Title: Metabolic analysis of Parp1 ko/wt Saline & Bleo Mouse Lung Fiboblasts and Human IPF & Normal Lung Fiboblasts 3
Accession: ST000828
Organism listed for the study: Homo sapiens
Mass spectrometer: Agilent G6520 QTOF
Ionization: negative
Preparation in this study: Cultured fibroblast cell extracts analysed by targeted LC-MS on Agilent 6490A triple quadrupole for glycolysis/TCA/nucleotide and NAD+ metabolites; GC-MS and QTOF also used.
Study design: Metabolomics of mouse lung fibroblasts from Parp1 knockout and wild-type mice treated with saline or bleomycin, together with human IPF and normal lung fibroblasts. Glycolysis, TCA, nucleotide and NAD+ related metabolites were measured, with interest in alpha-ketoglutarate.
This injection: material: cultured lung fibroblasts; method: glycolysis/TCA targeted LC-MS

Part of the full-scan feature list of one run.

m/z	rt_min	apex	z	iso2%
223.022	30.68	6.8e2	-	-
303.230	30.70	5.9e2	-	-
130.087	30.71	8.8e2	-	-
146.024	30.71	6.0e2	-	-
250.041	30.71	5.9e2	-	-
684.608	30.71	5.8e2	-	-
345.088	30.73	8.1e2	-	-
330.918	30.75	8.9e2	-	-
269.247	30.75	7.0e2	-	-
262.060	30.75	6.4e2	-	-
725.515	30.75	6.2e2	-	-
785.979	30.76	1.4e3	-	-
347.013	30.76	6.2e2	-	-
121.031	30.78	1.0e3	-	-
173.954	30.78	5.6e2	-	-
116.971	30.80	1.4e3	-	-
723.481	30.80	6.5e2	-	-
271.157	30.80	6.1e2	-	-
1176.243	30.81	7.9e2	-	-
199.171	30.81	7.3e2	-	-
856.976	30.83	1.2e3	-	-
223.018	30.83	6.6e2	-	-
183.004	30.85	5.9e2	-	-
423.088	30.88	6.5e2	-	-
209.932	30.88	6.1e2	-	-
235.179	30.90	1.2e3	-	-
347.008	30.90	6.9e2	-	-
417.074	30.90	6.6e2	-	-
152.932	30.90	6.6e2	-	-
112.984	30.90	6.3e2	-	-
151.052	30.93	8.4e2	-	-
387.016	30.93	7.0e2	-	-
994.028	30.93	6.3e2	-	-
1005.009	30.93	5.7e2	-	-
92.927	30.95	6.6e2	-	-
1031.006	30.96	9.7e2	-	-
274.049	30.96	9.4e2	-	-
173.958	30.96	7.0e2	-	-
345.085	30.96	6.6e2	-	-
208.070	30.98	1.5e3	-	-
174.989	30.98	7.7e2	-	-
312.907	30.98	7.0e2	-	-
709.942	30.98	6.2e2	-	-
115.075	31.00	1.5e3	-	-
174.954	31.00	8.2e2	-	-
177.040	31.01	1.0e3	-	-
263.052	31.03	1.3e3	-	-
113.021	31.03	6.7e2	-	-
288.907	31.03	5.9e2	-	-
608.100	31.03	5.9e2	-	-
250.040	31.03	5.8e2	-	-
253.219	31.05	1.1e3	-	-
999.008	31.05	7.6e2	-	-
274.052	31.08	1.2e3	-	-
211.062	31.08	6.2e2	-	-
299.003	31.10	8.5e2	-	-
269.246	31.10	7.9e2	-	-
417.070	31.10	7.7e2	1	-
195.031	31.11	6.6e2	-	-
94.924	31.11	6.3e2	-	-
136.933	31.15	7.6e2	-	-
345.089	31.16	6.0e2	-	-
286.910	31.18	1.2e3	-	-
209.067	31.18	9.6e2	-	-
312.905	31.18	7.6e2	-	-
150.937	31.18	5.9e2	-	-
176.987	31.21	9.1e2	-	-
1080.009	31.21	6.4e2	-	-
316.060	31.23	6.4e2	-	-
128.034	31.26	1.4e3	-	-
183.002	31.26	6.6e2	-	-
152.937	31.28	5.6e2	-	-
253.216	31.30	1.4e3	-	-
325.017	31.30	7.0e2	-	-
225.077	31.31	5.9e2	-	-
192.956	31.31	5.8e2	-	-
199.170	31.33	7.6e2	-	-
174.954	31.33	7.2e2	-	-
345.090	31.33	6.4e2	-	-
994.030	31.33	6.3e2	-	-
121.032	31.35	1.2e3	-	-
312.909	31.35	8.6e2	-	-
293.181	31.35	6.8e2	-	-
724.492	31.35	6.7e2	-	-
271.159	31.35	5.9e2	-	-
728.994	31.36	1.6e3	-	-
935.962	31.36	8.4e2	-	-
183.004	31.36	7.7e2	-	-
828.985	31.36	6.2e2	-	-
387.014	31.36	6.0e2	-	-
152.932	31.36	5.7e2	-	-
469.938	31.36	5.6e2	-	-
258.920	31.38	1.4e3	-	-
265.147	31.38	7.7e2	-	-
785.977	31.38	7.4e2	-	-
339.032	31.38	7.1e2	-	-
481.963	31.38	6.6e2	-	-
298.996	31.40	7.8e2	-	-
271.084	31.43	7.4e2	-	-
269.244	31.43	7.2e2	-	-
725.510	31.43	6.9e2	-	-
152.934	31.46	7.5e2	-	-
209.071	31.46	7.0e2	-	-
1010.022	31.46	6.0e2	-	-
250.039	31.48	6.2e2	-	-
271.154	31.50	6.3e2	-	-
195.904	31.50	5.8e2	-	-
223.019	31.51	6.8e2	-	-
312.169	31.51	5.7e2	-	-
265.145	31.51	5.6e2	-	-
305.019	31.53	9.2e2	-	-
121.034	31.53	9.2e2	-	-
262.060	31.53	6.1e2	-	-
116.928	31.55	8.6e2	-	-
858.976	31.55	5.6e2	-	-
281.247	31.56	1.6e3	-	-
312.907	31.56	9.8e2	-	-
417.075	31.56	6.8e2	-	-
279.229	31.56	5.9e2	-	-
129.091	31.58	9.8e2	-	-
271.085	31.60	7.4e2	-	-
969.000	31.61	6.1e2	-	-
253.219	31.63	9.7e2	-	-
121.031	31.63	9.6e2	-	-
150.933	31.63	8.4e2	-	-
305.247	31.65	6.3e2	-	-
1005.011	31.65	6.0e2	-	-
262.064	31.66	7.0e2	-	-
286.913	31.70	1.0e3	-	-
423.089	31.70	6.3e2	-	-
136.935	31.73	7.1e2	-	-
211.065	31.73	6.7e2	-	-
248.044	31.75	1.5e3	-	-
154.997	31.75	6.2e2	-	-
176.991	31.76	1.2e3	-	-
1062.016	31.76	1.1e3	1	-
305.015	31.76	1.0e3	-	-
724.487	31.76	7.4e2	-	-
828.980	31.76	6.4e2	-	-
174.954	31.78	7.6e2	-	-
265.148	31.78	6.9e2	-	-
340.999	31.78	5.8e2	-	-
312.905	31.80	7.3e2	-	-
757.979	31.80	6.3e2	-	-
293.178	31.83	8.2e2	-	-
173.956	31.83	6.9e2	-	-
128.034	31.86	1.3e3	-	-
286.101	31.86	5.8e2	-	-
330.918	31.88	1.1e3	-	-
417.072	31.90	7.9e2	-	-
345.086	31.90	7.6e2	-	-
257.922	31.90	5.6e2	-	-
271.160	31.91	6.8e2	-	-
969.006	31.93	6.6e2	-	-
208.071	31.96	1.6e3	-	-
1008.003	31.96	1.2e3	1	-
347.009	31.96	8.2e2	-	-
253.216	31.98	1.2e3	-	-
935.959	31.98	8.5e2	-	-
828.992	31.98	6.7e2	-	-
242.175	31.98	6.2e2	-	-
329.090	32.00	5.6e2	-	-
286.105	32.01	5.6e2	-	-
435.082	32.03	9.2e2	-	-
136.930	32.03	7.4e2	-	-
271.088	32.03	7.2e2	-	-
280.972	32.03	6.6e2	-	-
316.062	32.03	6.5e2	-	-
171.101	32.05	1.0e3	-	-
262.062	32.05	6.8e2	-	-
150.933	32.05	6.0e2	-	-
684.602	32.05	5.8e2	-	-
293.175	32.06	7.1e2	-	-
357.930	32.06	6.8e2	-	-
121.032	32.08	1.1e3	-	-
223.018	32.08	8.6e2	-	-
884.005	32.08	7.7e2	-	-
276.045	32.08	5.8e2	-	-
177.037	32.10	8.3e2	-	-
724.983	32.11	5.8e2	-	-
325.018	32.13	7.4e2	-	-
985.000	32.13	5.9e2	-	-
183.003	32.13	5.8e2	-	-
387.012	32.13	5.7e2	-	-
225.078	32.13	5.7e2	-	-
969.003	32.13	5.6e2	-	-
288.906	32.15	6.6e2	-	-
143.106	32.18	1.4e3	-	-
435.087	32.18	6.9e2	-	-
994.024	32.20	8.3e2	-	-
142.020	32.20	6.8e2	-	-
725.517	32.21	5.9e2	-	-
715.977	32.25	8.3e2	-	-
150.936	32.25	6.5e2	-	-
293.178	32.26	7.4e2	-	-
968.999	32.26	6.1e2	-	-
263.053	32.28	1.6e3	-	-
271.154	32.28	7.4e2	-	-
347.010	32.30	7.3e2	-	-
269.243	32.30	6.8e2	-	-
